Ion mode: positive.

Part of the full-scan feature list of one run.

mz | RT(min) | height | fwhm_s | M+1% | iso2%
111.523 | 6.08 | 9.1e0 | 4 | - | -
113.019 | 6.08 | 6.1e0 | 4 | - | -
691.207 | 6.10 | 1.2e1 | 5 | - | -
156.966 | 6.10 | 9.1e0 | 3 | - | -
139.981 | 6.11 | 1.9e1 | 4 | - | -
353.083 | 6.11 | 8.1e0 | 4 | - | -
671.188 | 6.11 | 2.2e1 | 3 | - | -
169.978 | 6.11 | 9.1e0 | 7 | - | -
629.124 | 6.12 | 1.6e1 | 4 | - | -
690.219 | 6.14 | 3.0e1 | 5 | - | -
1704.963 | 6.14 | 6.1e0 | 4 | - | -
111.987 | 6.16 | 2.1e1 | 12 | - | -
100.508 | 6.16 | 1.9e1 | 13 | - | -
142.967 | 6.17 | 9.6e0 | 4 | - | -
129.955 | 6.17 | 5.1e0 | 2 | - | -
155.002 | 6.21 | 3.5e1 | 4 | - | -
112.015 | 6.21 | 2.5e1 | 3 | - | -
115.967 | 6.21 | 2.2e1 | 16 | - | -
159.969 | 6.21 | 1.1e1 | 4 | - | -
169.979 | 6.22 | 1.9e1 | 3 | - | -
442.262 | 6.22 | 6.1e0 | 4 | - | -
1048.460 | 6.24 | 6.1e0 | 5 | - | -
142.960 | 6.25 | 1.1e1 | 3 | - | -
185.987 | 6.27 | 1.7e1 | 4 | - | -
100.512 | 6.27 | 1.4e1 | 5 | - | -
171.997 | 6.27 | 1.3e1 | 4 | - | -
158.003 | 6.27 | 2.3e1 | 8 | - | -
689.202 | 6.28 | 4.1e1 | 3 | - | -
112.019 | 6.28 | 2.7e1 | 17 | - | -
100.011 | 6.28 | 6.1e0 | 6 | - | -
110.018 | 6.29 | 1.9e1 | 4 | - | -
114.968 | 6.29 | 1.2e1 | 4 | - | -
111.521 | 6.29 | 5.3e0 | 9 | - | -
391.293 | 6.29 | 5.1e0 | 4 | - | -
130.011 | 6.30 | 1.1e1 | 2 | - | -
431.132 | 6.31 | 2.4e1 | 2 | - | -
128.954 | 6.32 | 4.4e1 | 28 | - | -
481.325 | 6.32 | 1.5e1 | 5 | - | -
156.975 | 6.32 | 1.2e1 | 6 | - | -
303.892 | 6.33 | 1.1e1 | 4 | - | -
669.184 | 6.34 | 1.9e1 | 4 | - | -
463.329 | 6.34 | 6.1e0 | 4 | - | -
437.280 | 6.34 | 5.1e0 | 3 | - | -
184.988 | 6.35 | 7.4e0 | 7 | - | -
478.153 | 6.36 | 1.9e1 | 4 | - | -
129.951 | 6.37 | 5.1e0 | 3 | - | -
282.228 | 6.38 | 1.1e1 | 3 | - | -
110.020 | 6.39 | 2.7e1 | 31 | - | -
100.508 | 6.39 | 1.9e1 | 8 | - | -
112.963 | 6.39 | 1.5e1 | 3 | - | -
186.957 | 6.40 | 2.9e1 | 4 | - | -
102.093 | 6.41 | 2.7e1 | 6 | - | -
255.215 | 6.41 | 1.7e1 | 4 | - | -
548.312 | 6.41 | 9.1e0 | 3 | - | -
114.972 | 6.42 | 1.0e1 | 5 | - | -
143.964 | 6.43 | 8.1e0 | 7 | - | -
155.003 | 6.44 | 4.0e1 | 18 | - | -
130.012 | 6.44 | 1.2e1 | 7 | - | -
201.012 | 6.48 | 2.5e1 | 11 | - | -
729.208 | 6.48 | 1.9e1 | 6 | - | -
405.120 | 6.48 | 1.8e1 | 2 | - | -
156.968 | 6.49 | 1.1e1 | 6 | - | -
165.987 | 6.49 | 5.1e0 | 4 | - | -
102.091 | 6.51 | 2.6e1 | 3 | - | -
102.013 | 6.51 | 8.5e0 | 6 | - | -
139.969 | 6.52 | 1.4e1 | 6 | - | -
186.958 | 6.53 | 3.0e1 | 6 | - | -
182.984 | 6.53 | 2.3e1 | 3 | - | -
169.979 | 6.53 | 1.5e1 | 6 | - | -
102.032 | 6.53 | 9.7e0 | 6 | - | -
111.983 | 6.54 | 2.0e1 | 3 | - | -
153.018 | 6.54 | 7.1e0 | 4 | - | -
159.969 | 6.55 | 1.7e1 | 4 | - | -
172.000 | 6.55 | 1.1e1 | 4 | - | -
293.202 | 6.55 | 8.1e0 | 3 | - | -
100.510 | 6.58 | 1.7e1 | 14 | - | -
130.011 | 6.58 | 1.1e1 | 3 | - | -
169.976 | 6.60 | 1.5e1 | 5 | - | -
145.937 | 6.60 | 1.0e1 | 6 | - | -
241.886 | 6.60 | 1.3e1 | 3 | - | -
128.954 | 6.62 | 4.5e1 | 15 | - | -
271.209 | 6.62 | 1.3e1 | 3 | - | -
764.406 | 6.62 | 8.1e0 | 3 | - | -
112.960 | 6.64 | 1.3e1 | 8 | - | -
115.965 | 6.65 | 1.6e1 | 6 | - | -
100.013 | 6.66 | 6.1e0 | 4 | - | -
111.518 | 6.66 | 1.4e1 | 4 | - | -
155.001 | 6.67 | 3.7e1 | 4 | - | -
130.971 | 6.69 | 3.6e1 | 3 | - | -
186.961 | 6.69 | 3.6e1 | 11 | - | -
130.005 | 6.70 | 1.0e1 | 6 | - | -
125.975 | 6.71 | 6.1e0 | 3 | - | -
171.994 | 6.71 | 1.2e1 | 6 | - | -
113.015 | 6.71 | 6.1e0 | 6 | - | -
102.507 | 6.71 | 5.1e0 | 6 | - | -
140.999 | 6.72 | 1.0e1 | 2 | - | -
102.014 | 6.73 | 1.0e1 | 4 | - | -
100.009 | 6.73 | 7.1e0 | 3 | - | -
117.964 | 6.74 | 1.0e1 | 6 | - | -
185.984 | 6.75 | 1.6e1 | 6 | - | -
169.980 | 6.77 | 1.9e1 | 4 | - | -
130.010 | 6.77 | 9.3e0 | 9 | - | -
111.984 | 6.77 | 2.2e1 | 3 | - | -
115.968 | 6.77 | 1.8e1 | 2 | - | -
102.016 | 6.79 | 9.1e0 | 3 | - | -
156.974 | 6.79 | 8.3e0 | 4 | - | -
147.971 | 6.80 | 5.1e0 | 2 | - | -
130.969 | 6.81 | 4.8e1 | 30 | - | -
155.005 | 6.81 | 3.4e1 | 6 | - | -
258.897 | 6.81 | 9.1e0 | 5 | - | -
102.031 | 6.81 | 8.3e0 | 3 | - | -
102.091 | 6.82 | 2.3e1 | 9 | - | -
140.998 | 6.82 | 5.1e0 | 5 | - | -
110.020 | 6.82 | 2.8e1 | 38 | - | -
159.972 | 6.83 | 1.6e1 | 9 | - | -
145.936 | 6.85 | 9.1e0 | 3 | - | -
111.978 | 6.86 | 1.3e1 | 2 | - | -
111.523 | 6.89 | 1.1e1 | 9 | - | -
139.992 | 6.89 | 1.1e1 | 7 | - | -
169.974 | 6.89 | 8.0e0 | 4 | - | -
112.519 | 6.90 | 6.1e0 | 2 | - | -
112.017 | 6.91 | 3.1e1 | 26 | - | -
154.997 | 6.92 | 3.1e1 | 5 | - | -
112.958 | 6.92 | 1.4e1 | 5 | - | -
111.985 | 6.94 | 1.8e1 | 6 | - | -
110.017 | 6.95 | 2.4e1 | 4 | - | -
114.975 | 6.95 | 1.4e1 | 8 | - | -
176.976 | 6.95 | 6.4e0 | 5 | - | -
145.934 | 6.96 | 1.6e1 | 6 | - | -
112.021 | 6.97 | 2.0e1 | 3 | - | -
125.983 | 6.97 | 5.2e0 | 5 | - | -
599.312 | 6.99 | 3.4e1 | 5 | - | -
557.169 | 7.00 | 1.4e1 | 4 | - | -
102.013 | 7.00 | 1.1e1 | 5 | - | -
117.937 | 7.00 | 9.8e0 | 5 | - | -
130.013 | 7.00 | 6.1e0 | 5 | - | -
145.967 | 7.01 | 8.0e0 | 5 | - | -
100.013 | 7.01 | 7.1e0 | 5 | - | -
102.029 | 7.01 | 5.1e0 | 7 | - | -
139.020 | 7.01 | 5.1e0 | 8 | - | -
497.151 | 7.02 | 3.6e1 | 3 | - | -
117.962 | 7.02 | 5.1e0 | 7 | - | -
149.953 | 7.03 | 6.1e0 | 4 | - | -
182.986 | 7.05 | 3.2e1 | 18 | - | -
100.509 | 7.05 | 2.8e1 | 3 | - | -
139.977 | 7.05 | 1.6e1 | 5 | - | -
147.963 | 7.06 | 5.1e0 | 4 | - | -
201.009 | 7.07 | 2.4e1 | 7 | 12 | -
111.986 | 7.07 | 2.0e1 | 3 | - | -
145.934 | 7.07 | 1.2e1 | 5 | - | -
112.513 | 7.07 | 7.1e0 | 3 | - | -
142.965 | 7.08 | 1.5e1 | 12 | - | -
258.893 | 7.08 | 1.2e1 | 8 | - | -
138.979 | 7.09 | 1.1e1 | 6 | - | -
125.989 | 7.09 | 6.1e0 | 2 | - | -
115.965 | 7.11 | 1.4e1 | 4 | - | -
111.525 | 7.11 | 1.0e1 | 5 | - | -
139.992 | 7.11 | 9.6e0 | 4 | - | -
301.073 | 7.14 | 3.6e1 | 4 | - | -
235.173 | 7.14 | 2.4e1 | 2 | - | -
102.032 | 7.14 | 5.2e0 | 4 | - | -
177.130 | 7.15 | 3.4e1 | 4 | - | -
159.122 | 7.15 | 2.7e1 | 5 | - | -
114.077 | 7.15 | 8.1e0 | 9 | - | -
264.066 | 7.15 | 7.1e0 | 4 | - | -
128.958 | 7.15 | 3.6e1 | 4 | - | -
714.391 | 7.15 | 3.0e1 | 4 | - | -
111.522 | 7.15 | 1.1e1 | 2 | - | -
515.140 | 7.15 | 1.0e1 | 6 | - | -
149.095 | 7.15 | 8.7e0 | 4 | - | -
374.296 | 7.16 | 4.4e1 | 4 | - | -
257.195 | 7.16 | 4.2e1 | 4 | - | -
346.264 | 7.16 | 3.1e1 | 2 | - | -
424.163 | 7.16 | 2.0e1 | 4 | - | -
163.044 | 7.16 | 1.3e1 | 4 | - | -
160.126 | 7.16 | 6.1e0 | 4 | - | -
307.091 | 7.17 | 4.6e1 | 5 | - | -
715.370 | 7.17 | 3.8e1 | 4 | - | -
708.391 | 7.17 | 2.8e1 | 3 | - | -
133.102 | 7.17 | 1.6e1 | 4 | - | -
497.155 | 7.19 | 2.7e1 | 3 | - | -
111.982 | 7.19 | 2.4e1 | 8 | - | -
675.233 | 7.20 | 9.1e0 | 6 | - | -
100.010 | 7.20 | 6.1e0 | 4 | - | -
115.966 | 7.21 | 1.8e1 | 6 | - | -
101.508 | 7.21 | 7.1e0 | 4 | - | -
113.013 | 7.21 | 7.0e0 | 4 | - | -
125.966 | 7.22 | 7.1e0 | 4 | - | -
140.961 | 7.23 | 7.1e0 | 5 | - | -
662.291 | 7.23 | 5.1e0 | 6 | - | -
155.003 | 7.24 | 3.7e1 | 4 | - | -
112.017 | 7.25 | 3.3e1 | 19 | - | -
100.507 | 7.25 | 1.8e1 | 6 | - | -
130.011 | 7.26 | 9.1e0 | 6 | - | -
186.961 | 7.28 | 3.4e1 | 3 | - | -
112.960 | 7.28 | 1.1e1 | 4 | - | -
143.042 | 7.29 | 7.6e0 | 4 | - | -
111.516 | 7.30 | 1.5e1 | 6 | - | -
125.980 | 7.31 | 5.1e0 | 3 | - | -
528.167 | 7.31 | 3.5e1 | 5 | - | -
102.092 | 7.31 | 2.5e1 | 28 | - | -
111.990 | 7.31 | 2.1e1 | 4 | - | -
184.991 | 7.31 | 1.4e1 | 5 | - | -
114.972 | 7.31 | 1.1e1 | 8 | - | -
140.965 | 7.31 | 8.6e0 | 5 | - | -
158.006 | 7.32 | 2.0e1 | 24 | - | -
186.957 | 7.33 | 3.1e1 | 4 | - | -
102.014 | 7.33 | 9.1e0 | 4 | - | -
143.964 | 7.35 | 1.7e1 | 5 | - | -
241.894 | 7.35 | 1.5e1 | 5 | - | -
182.986 | 7.36 | 2.6e1 | 4 | - | -
145.964 | 7.36 | 5.1e0 | 3 | - | -
149.957 | 7.38 | 8.1e0 | 5 | - | -
186.962 | 7.39 | 3.7e1 | 4 | - | -
171.996 | 7.39 | 1.4e1 | 7 | - | -
303.885 | 7.39 | 1.3e1 | 3 | - | -
396.238 | 7.39 | 1.1e1 | 3 | - | -
112.965 | 7.40 | 1.7e1 | 4 | - | -
100.012 | 7.41 | 6.1e0 | 4 | - | -
111.982 | 7.42 | 3.0e1 | 3 | - | -
110.020 | 7.42 | 2.9e1 | 13 | - | -
113.020 | 7.42 | 7.1e0 | 7 | - | -
112.515 | 7.43 | 8.1e0 | 3 | - | -
158.004 | 7.45 | 1.9e1 | 3 | - | -
125.970 | 7.46 | 5.1e0 | 5 | - | -
201.007 | 7.47 | 2.4e1 | 4 | - | -
111.982 | 7.48 | 1.6e1 | 7 | - | -
185.983 | 7.48 | 2.2e1 | 8 | - | -
100.510 | 7.49 | 2.3e1 | 9 | - | -
185.988 | 7.50 | 1.8e1 | 6 | - | -
110.524 | 7.50 | 6.7e0 | 10 | - | -
110.018 | 7.51 | 2.3e1 | 8 | - | -
186.962 | 7.52 | 4.4e1 | 9 | - | -
143.963 | 7.52 | 1.8e1 | 8 | - | -
144.990 | 7.53 | 7.1e0 | 3 | - | -
147.117 | 7.53 | 2.5e1 | 6 | - | -
241.885 | 7.53 | 1.6e1 | 7 | - | -
182.987 | 7.56 | 2.6e1 | 10 | - | -
130.007 | 7.57 | 9.3e0 | 3 | - | -
121.110 | 7.57 | 8.1e0 | 4 | - | -
102.021 | 7.57 | 5.1e0 | 3 | - | -
110.021 | 7.58 | 2.8e1 | 5 | - | -
167.141 | 7.58 | 1.9e1 | 5 | - | -
278.226 | 7.59 | 4.8e1 | 5 | - | -
159.120 | 7.59 | 3.9e1 | 6 | - | -
426.179 | 7.59 | 2.6e1 | 5 | - | -
171.104 | 7.59 | 1.9e1 | 5 | - | -
115.963 | 7.59 | 1.5e1 | 5 | - | -
159.966 | 7.59 | 1.3e1 | 3 | - | -
313.241 | 7.59 | 1.0e1 | 5 | - | -
365.205 | 7.59 | 6.1e0 | 5 | - | -
507.373 | 7.59 | 4.4e1 | 5 | - | -
685.453 | 7.59 | 3.8e1 | 5 | - | -
712.399 | 7.59 | 2.5e1 | 3 | - | -
1097.559 | 7.59 | 2.1e1 | 4 | - | -
713.422 | 7.59 | 1.9e1 | 4 | - | -
151.111 | 7.59 | 1.4e1 | 6 | - | -
401.217 | 7.59 | 1.1e1 | 4 | - | -
817.320 | 7.59 | 9.4e0 | 5 | - | -
348.280 | 7.60 | 3.5e1 | 3 | - | -
135.120 | 7.60 | 2.6e1 | 5 | - | -
259.212 | 7.60 | 1.6e1 | 5 | - | -
135.080 | 7.61 | 5.1e0 | 7 | - | -
186.965 | 7.63 | 3.4e1 | 4 | - | -
159.970 | 7.64 | 1.1e1 | 2 | - | -
258.894 | 7.64 | 9.6e0 | 4 | - | -
112.018 | 7.67 | 3.6e1 | 29 | - | -
273.079 | 7.67 | 2.7e1 | 3 | - | -
111.524 | 7.67 | 9.1e0 | 4 | - | -
114.071 | 7.67 | 7.1e0 | 5 | - | -
141.093 | 7.67 | 6.1e0 | 5 | - | -
139.993 | 7.68 | 1.6e1 | 4 | - | -
114.968 | 7.68 | 9.1e0 | 5 | - | -
130.016 | 7.68 | 7.1e0 | 5 | - | -
162.140 | 7.69 | 4.2e1 | 4 | - | -
135.121 | 7.69 | 2.9e1 | 4 | - | -
486.247 | 7.69 | 1.3e1 | 4 | - | -
119.087 | 7.70 | 3.2e1 | 5 | - | -
133.103 | 7.70 | 2.9e1 | 10 | - | -
452.234 | 7.70 | 1.6e1 | 4 | - | -
540.153 | 7.70 | 6.7e0 | 4 | - | -
484.235 | 7.70 | 2.7e1 | 3 | - | -
487.233 | 7.70 | 2.5e1 | 4 | - | -
277.096 | 7.70 | 1.8e1 | 3 | - | -
239.074 | 7.70 | 1.5e1 | 4 | - | -
105.072 | 7.70 | 1.3e1 | 5 | - | -
107.085 | 7.70 | 1.3e1 | 4 | - | -
581.151 | 7.70 | 8.5e0 | 4 | - | -
137.136 | 7.71 | 3.2e1 | 2 | - | -
195.136 | 7.71 | 1.0e1 | 4 | - | -
267.123 | 7.72 | 2.3e1 | 3 | - | -
309.109 | 7.72 | 1.4e1 | 5 | - | -
127.966 | 7.72 | 5.1e0 | 6 | - | -
113.018 | 7.73 | 9.7e0 | 3 | - | -
143.959 | 7.74 | 1.7e1 | 5 | - | -
102.023 | 7.74 | 5.9e0 | 5 | - | -
115.969 | 7.75 | 1.9e1 | 10 | - | -
185.987 | 7.75 | 1.6e1 | 4 | - | -
140.958 | 7.76 | 9.1e0 | 6 | - | -
201.010 | 7.77 | 2.5e1 | 5 | - | -
142.964 | 7.77 | 9.1e0 | 5 | - | -
130.968 | 7.80 | 4.8e1 | 7 | - | -
137.987 | 7.80 | 5.1e0 | 4 | - | -
155.006 | 7.81 | 3.5e1 | 4 | - | -
117.966 | 7.81 | 1.2e1 | 5 | - | -
303.878 | 7.81 | 8.1e0 | 4 | - | -
158.006 | 7.81 | 2.2e1 | 10 | - | -
179.143 | 7.81 | 7.1e0 | 3 | - | -
100.510 | 7.82 | 2.6e1 | 12 | - | -
111.520 | 7.82 | 1.3e1 | 6 | - | -
145.956 | 7.82 | 8.1e0 | 3 | - | -
115.962 | 7.84 | 1.3e1 | 4 | - | -
185.989 | 7.85 | 2.5e1 | 5 | - | -
169.979 | 7.85 | 1.2e1 | 6 | - | -
258.886 | 7.85 | 7.8e0 | 4 | - | -
165.989 | 7.85 | 6.1e0 | 4 | - | -
242.881 | 7.86 | 5.1e0 | 4 | - | -
147.970 | 7.86 | 7.1e0 | 3 | - | -
149.962 | 7.86 | 6.1e0 | 5 | - | -
137.984 | 7.88 | 8.1e0 | 5 | - | -
241.888 | 7.89 | 1.7e1 | 5 | - | -
145.933 | 7.91 | 1.1e1 | 6 | - | -
114.964 | 7.91 | 9.9e0 | 4 | - | -
113.014 | 7.91 | 9.8e0 | 10 | - | -
153.002 | 7.91 | 5.1e0 | 5 | - | -
117.962 | 7.92 | 1.4e1 | 4 | - | -
142.966 | 7.93 | 1.6e1 | 6 | - | -
576.204 | 7.93 | 1.1e1 | 4 | - | -
312.114 | 7.94 | 7.1e0 | 4 | - | -
602.347 | 7.95 | 2.8e1 | 5 | - | -
283.250 | 7.95 | 2.7e1 | 5 | - | -
111.985 | 7.95 | 1.8e1 | 5 | - | -
302.267 | 7.95 | 1.2e1 | 5 | - | -
112.521 | 7.95 | 8.1e0 | 10 | - | -
531.303 | 7.96 | 4.1e1 | 6 | - | -
155.001 | 7.96 | 4.0e1 | 4 | - | -
547.304 | 7.96 | 1.4e1 | 4 | - | -
641.256 | 7.96 | 1.3e1 | 3 | - | -
738.172 | 7.96 | 9.1e0 | 4 | - | -
640.242 | 7.97 | 2.1e1 | 4 | - | -
169.978 | 7.97 | 1.4e1 | 7 | - | -
113.020 | 7.97 | 7.1e0 | 5 | - | -
102.131 | 7.97 | 5.1e0 | 4 | - | -
241.891 | 7.99 | 2.2e1 | 4 | - | -
102.010 | 7.99 | 9.5e0 | 6 | - | -
139.990 | 8.00 | 1.6e1 | 4 | - | -
110.020 | 8.01 | 2.8e1 | 46 | - | -
303.886 | 8.01 | 7.1e0 | 5 | - | -
153.982 | 8.01 | 6.1e0 | 4 | - | -
176.985 | 8.02 | 5.1e0 | 4 | - | -
182.982 | 8.03 | 2.2e1 | 3 | - | -
100.012 | 8.03 | 8.1e0 | 8 | - | -
171.997 | 8.05 | 9.8e0 | 4 | - | -
169.972 | 8.05 | 9.1e0 | 5 | - | -
125.974 | 8.05 | 6.1e0 | 4 | - | -
155.005 | 8.06 | 4.1e1 | 8 | - | -
130.971 | 8.07 | 4.7e1 | 15 | - | -
186.962 | 8.07 | 4.0e1 | 9 | - | -
158.006 | 8.07 | 2.3e1 | 3 | - | -
110.521 | 8.07 | 5.1e0 | 9 | - | -
139.981 | 8.08 | 2.2e1 | 5 | - | -
557.170 | 8.08 | 1.6e1 | 5 | - | -
130.968 | 8.08 | 3.9e1 | 7 | - | -
505.217 | 8.08 | 8.1e0 | 3 | - | -
184.986 | 8.09 | 2.2e1 | 4 | - | -
156.972 | 8.10 | 1.4e1 | 3 | - | -
243.884 | 8.10 | 7.1e0 | 3 | - | -
201.010 | 8.11 | 2.6e1 | 8 | - | -
117.964 | 8.11 | 9.1e0 | 3 | - | -
143.959 | 8.12 | 2.1e1 | 4 | - | -
113.017 | 8.12 | 1.0e1 | 9 | - | -
117.943 | 8.12 | 7.6e0 | 5 | - | -
142.968 | 8.13 | 1.8e1 | 3 | - | -
169.988 | 8.13 | 1.4e1 | 5 | - | -
111.521 | 8.13 | 1.2e1 | 4 | - | -
111.984 | 8.15 | 2.2e1 | 12 | - | -
258.887 | 8.16 | 1.6e1 | 3 | - | -
100.014 | 8.17 | 9.0e0 | 3 | - | -
304.903 | 8.17 | 7.1e0 | 6 | - | -
169.985 | 8.18 | 1.3e1 | 3 | - | -
201.016 | 8.19 | 2.3e1 | 6 | - | -
114.966 | 8.19 | 1.4e1 | 4 | - | -
184.986 | 8.20 | 1.3e1 | 5 | - | -
130.969 | 8.22 | 4.8e1 | 41 | - | -
185.988 | 8.22 | 2.4e1 | 18 | - | -
182.984 | 8.24 | 2.9e1 | 7 | - | -
112.518 | 8.24 | 7.1e0 | 5 | - | -
147.969 | 8.24 | 6.1e0 | 4 | - | -
155.002 | 8.25 | 4.5e1 | 6 | - | -
186.960 | 8.26 | 4.2e1 | 10 | 12 | -
185.985 | 8.26 | 1.7e1 | 5 | - | -
149.032 | 8.26 | 6.1e0 | 3 | - | -
228.196 | 8.27 | 4.4e1 | 7 | - | -
303.890 | 8.27 | 1.2e1 | 5 | - | -
153.990 | 8.27 | 7.6e0 | 5 | - | -
141.002 | 8.27 | 7.1e0 | 5 | - | -
143.962 | 8.28 | 1.5e1 | 6 | - | -
112.961 | 8.28 | 1.4e1 | 4 | - | -
139.995 | 8.29 | 1.5e1 | 5 | - | -
258.891 | 8.30 | 9.1e0 | 3 | - | -
